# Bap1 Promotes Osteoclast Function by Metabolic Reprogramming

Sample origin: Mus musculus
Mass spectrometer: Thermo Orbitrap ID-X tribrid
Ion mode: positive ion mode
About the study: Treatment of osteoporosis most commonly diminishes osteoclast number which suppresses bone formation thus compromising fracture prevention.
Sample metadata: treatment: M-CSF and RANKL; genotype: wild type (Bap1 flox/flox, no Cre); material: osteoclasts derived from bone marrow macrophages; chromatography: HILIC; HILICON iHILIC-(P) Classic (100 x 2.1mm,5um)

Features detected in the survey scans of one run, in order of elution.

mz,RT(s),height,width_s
147.984,407,8.7e3,11
153.091,407,6.5e3,18
719.353,407,5.3e3,11
343.209,409,2.0e5,13
492.241,409,1.0e5,9
221.077,409,4.7e4,11
220.634,409,3.5e4,9
498.220,409,2.9e4,9
374.215,409,2.5e4,13
404.225,409,2.3e4,13
152.057,409,2.0e4,7
431.236,409,1.8e4,13
363.187,409,1.5e4,15
414.246,409,1.4e4,9
440.262,409,1.4e4,13
336.140,409,1.4e4,7
696.134,409,1.3e4,7
478.738,409,1.3e4,7
134.081,409,1.2e4,31
543.970,409,9.7e3,7
464.247,409,7.6e3,9
448.215,409,7.4e3,9
124.087,411,8.7e4,51
262.103,411,6.9e4,11
407.694,411,3.0e4,7
603.310,411,2.4e4,9
386.240,411,2.1e4,11
292.114,411,1.9e4,11
373.183,411,1.7e4,7
482.198,411,1.3e4,7
146.081,411,8.4e3,20
283.045,413,7.7e4,9
335.074,413,6.4e4,9
756.173,413,5.4e4,7
321.184,413,4.1e4,11
274.092,413,3.9e4,9
164.008,413,3.6e4,15
363.199,413,3.2e4,17
637.136,413,2.4e4,9
749.282,413,2.0e4,13
